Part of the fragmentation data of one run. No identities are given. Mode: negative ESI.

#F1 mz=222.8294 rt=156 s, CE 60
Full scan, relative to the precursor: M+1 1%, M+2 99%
208.913 15
102.931 63
85.928 17
79.956 19
61.987 100
50.048 15

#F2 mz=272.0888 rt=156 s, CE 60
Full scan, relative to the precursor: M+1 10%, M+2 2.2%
139.932 56
124.741 64
122.428 54
92.344 100
89.749 57
83.580 63
55.114 51
51.529 65

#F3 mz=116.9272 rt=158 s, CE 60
116.927 16
100.924 10
99.924 100

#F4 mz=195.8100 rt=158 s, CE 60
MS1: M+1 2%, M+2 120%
103.919 100
61.987 18

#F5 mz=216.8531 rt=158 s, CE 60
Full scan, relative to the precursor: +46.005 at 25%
125.890 3
124.890 100
99.924 12
61.987 60

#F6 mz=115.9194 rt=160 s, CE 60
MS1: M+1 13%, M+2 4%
99.924 100

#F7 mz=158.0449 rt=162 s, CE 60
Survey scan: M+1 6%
128.034 18
96.044 100
82.028 76
81.021 5
77.061 4
74.023 7

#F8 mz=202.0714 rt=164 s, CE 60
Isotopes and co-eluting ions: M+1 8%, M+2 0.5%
147.155 5
86.060 9
84.044 100
80.964 6
79.956 20
59.012 37
58.028 5
55.029 29

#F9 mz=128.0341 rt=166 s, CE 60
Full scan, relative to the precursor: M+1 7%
83.146 83
54.609 89
53.339 80
53.113 100

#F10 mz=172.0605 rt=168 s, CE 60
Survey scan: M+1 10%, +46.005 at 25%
128.878 16
99.924 86
84.044 95
84.020 19
80.878 16
57.033 100

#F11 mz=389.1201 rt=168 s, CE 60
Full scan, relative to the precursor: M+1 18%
279.768 25
175.043 26
128.034 37
122.967 22
117.113 28
103.099 23
80.964 45
79.956 100

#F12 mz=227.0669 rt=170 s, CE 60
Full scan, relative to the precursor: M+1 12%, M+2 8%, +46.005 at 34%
108.044 17
96.959 31
85.877 15
80.964 36
79.956 100
66.033 36
65.940 14

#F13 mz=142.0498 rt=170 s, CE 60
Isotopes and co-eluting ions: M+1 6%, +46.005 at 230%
126.561 77
102.629 85
100.205 75
99.418 79
88.791 74
85.696 79
78.976 73
68.701 78
66.046 67
58.028 100
55.446 88

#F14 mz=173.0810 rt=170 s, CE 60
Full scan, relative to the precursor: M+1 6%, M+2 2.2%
110.849 19
99.924 18
82.964 17
57.033 100

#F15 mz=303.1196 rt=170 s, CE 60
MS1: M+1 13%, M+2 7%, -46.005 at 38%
122.892 19
107.068 20
96.007 45
80.964 49
79.956 100
70.056 17
70.028 23
58.028 76

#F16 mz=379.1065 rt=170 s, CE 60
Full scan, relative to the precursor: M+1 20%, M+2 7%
303.271 6
202.942 6
188.045 6
80.963 22
79.956 100
76.969 14
61.987 10
57.945 5

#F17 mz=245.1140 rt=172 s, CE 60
98.023 21
80.964 86
79.956 100
73.039 19
61.987 10

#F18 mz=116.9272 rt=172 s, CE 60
116.927 16
100.925 8
99.924 100

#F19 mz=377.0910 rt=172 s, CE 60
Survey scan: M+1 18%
80.964 100
79.956 16

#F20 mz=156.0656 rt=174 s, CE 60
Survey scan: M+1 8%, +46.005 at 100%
125.023 74
99.107 80
86.059 77
61.987 100

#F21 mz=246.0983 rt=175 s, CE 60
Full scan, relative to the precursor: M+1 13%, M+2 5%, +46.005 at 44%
200.057 43
186.042 18
157.822 9
108.887 8
108.044 9
98.023 43
96.958 7
85.027 7
80.964 42
79.956 100
61.987 13

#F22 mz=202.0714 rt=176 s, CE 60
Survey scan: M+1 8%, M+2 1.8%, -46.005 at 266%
122.080 29
102.054 33
99.924 40
84.044 23
79.956 100
72.044 37
62.913 24

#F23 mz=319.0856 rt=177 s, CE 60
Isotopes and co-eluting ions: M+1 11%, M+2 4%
122.035 4
80.964 100
79.956 34
61.987 12

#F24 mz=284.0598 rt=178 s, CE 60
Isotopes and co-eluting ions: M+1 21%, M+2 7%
267.248 9
241.019 9
196.971 10
80.963 41
79.956 100

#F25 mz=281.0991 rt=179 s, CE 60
108.019 37
81.044 12
80.964 65
79.956 43
77.965 8
61.987 100

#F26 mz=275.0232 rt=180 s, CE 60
99.924 5
80.964 100
79.956 79
71.012 6
59.012 9

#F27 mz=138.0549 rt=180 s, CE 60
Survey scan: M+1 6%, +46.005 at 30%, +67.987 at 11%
126.867 21
94.028 100
92.344 27
77.510 18

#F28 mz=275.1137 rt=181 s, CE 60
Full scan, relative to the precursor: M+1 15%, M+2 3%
207.262 7
194.230 10
85.922 7
80.964 100
79.956 74
59.012 27

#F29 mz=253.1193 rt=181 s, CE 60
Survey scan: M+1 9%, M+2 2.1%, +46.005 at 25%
231.746 17
124.039 25
96.959 37
94.028 30
82.905 13
80.963 64
79.956 100
75.904 13
66.033 94

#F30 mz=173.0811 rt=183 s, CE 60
99.925 96
92.343 100
91.450 43
66.038 46
60.511 50

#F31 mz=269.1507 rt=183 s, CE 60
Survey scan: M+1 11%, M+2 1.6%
221.224 17
152.962 17
129.137 14
98.928 14
96.959 33
80.964 21
79.956 100
62.968 14
60.028 13
58.028 17
56.002 12

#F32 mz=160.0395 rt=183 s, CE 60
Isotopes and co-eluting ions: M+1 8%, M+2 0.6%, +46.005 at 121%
160.039 43
132.044 17
131.036 73
116.905 10
77.872 8
63.906 7
61.987 100
57.042 7
57.033 8

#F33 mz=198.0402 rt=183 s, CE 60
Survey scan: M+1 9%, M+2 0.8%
82.028 100
81.020 11
61.987 13

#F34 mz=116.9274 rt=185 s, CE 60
116.927 15
100.924 10
99.924 100

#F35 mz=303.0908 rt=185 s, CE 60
80.964 100
79.956 49
59.012 8

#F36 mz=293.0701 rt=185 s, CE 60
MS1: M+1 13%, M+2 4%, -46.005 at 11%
96.959 11
93.045 7
80.964 100
79.956 23
52.073 4
50.023 4

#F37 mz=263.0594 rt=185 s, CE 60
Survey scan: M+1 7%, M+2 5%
103.918 5
96.958 16
80.964 100
79.956 54
73.957 4

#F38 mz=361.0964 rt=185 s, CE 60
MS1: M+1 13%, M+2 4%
323.859 5
276.766 4
268.332 4
89.909 4
80.964 100
79.956 34
61.987 9

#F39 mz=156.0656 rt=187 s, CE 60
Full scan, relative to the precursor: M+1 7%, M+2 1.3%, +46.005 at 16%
92.344 100
92.339 61
72.262 49
53.093 48
50.799 45
50.643 42

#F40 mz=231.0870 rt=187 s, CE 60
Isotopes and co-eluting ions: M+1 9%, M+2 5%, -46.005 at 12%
166.864 10
99.924 40
85.028 55
80.964 49
79.956 100
59.012 20
56.078 8

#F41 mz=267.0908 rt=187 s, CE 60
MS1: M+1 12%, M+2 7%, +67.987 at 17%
153.208 3
96.958 5
94.790 3
81.279 3
80.964 27
79.956 100
61.605 4

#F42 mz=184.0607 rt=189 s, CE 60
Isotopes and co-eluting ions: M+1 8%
164.872 6
140.070 11
124.039 56
112.039 69
97.016 56
96.007 5
94.028 32
84.044 52
66.033 14
59.012 100
57.014 5

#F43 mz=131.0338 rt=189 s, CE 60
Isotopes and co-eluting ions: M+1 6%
108.470 18
107.444 15
102.992 18
100.329 16
92.344 25
87.044 100
85.363 17
70.898 14
62.649 14
57.548 14

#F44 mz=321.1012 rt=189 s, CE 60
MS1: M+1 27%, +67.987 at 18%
97.076 4
96.959 34
87.923 4
80.964 100
79.956 59
51.898 4

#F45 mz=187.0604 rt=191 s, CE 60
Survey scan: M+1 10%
159.999 17
125.059 17
99.924 23
71.049 63
61.987 100

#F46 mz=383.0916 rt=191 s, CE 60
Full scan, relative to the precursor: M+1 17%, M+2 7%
350.105 14
80.964 100
79.956 91
61.987 26

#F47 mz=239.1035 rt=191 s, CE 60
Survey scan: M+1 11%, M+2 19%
121.040 9
101.923 53
80.964 10
79.956 17
67.941 8
66.033 100
61.987 10

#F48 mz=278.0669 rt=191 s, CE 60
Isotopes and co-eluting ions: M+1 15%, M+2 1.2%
186.055 21
174.054 54
173.047 17
160.039 51
145.052 20
144.044 58
132.044 54
131.036 44
118.847 9
96.959 13
80.964 89
79.956 100
66.085 8
61.987 10
57.935 7
57.068 7
51.917 7

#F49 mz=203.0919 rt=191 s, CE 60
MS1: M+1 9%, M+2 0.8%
79.956 100
68.077 54
62.890 42
60.996 43

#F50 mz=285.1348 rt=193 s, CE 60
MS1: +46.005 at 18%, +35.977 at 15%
272.065 3
80.964 25
79.956 100
77.929 3
59.012 3
57.033 5

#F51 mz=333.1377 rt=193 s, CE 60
153.127 4
80.964 100
79.956 87
73.036 5
61.986 5

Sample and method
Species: Rattus norvegicus
Instrument: Thermo Q Exactive Orbitrap
Dose: 0.315 g/kg body weight
Material: feces
Time: 2 weeks
Treatment: Rhododendron molle extract
Health: CCl4-induced liver fibrosis
Sample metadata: sample source: RM
Dataset: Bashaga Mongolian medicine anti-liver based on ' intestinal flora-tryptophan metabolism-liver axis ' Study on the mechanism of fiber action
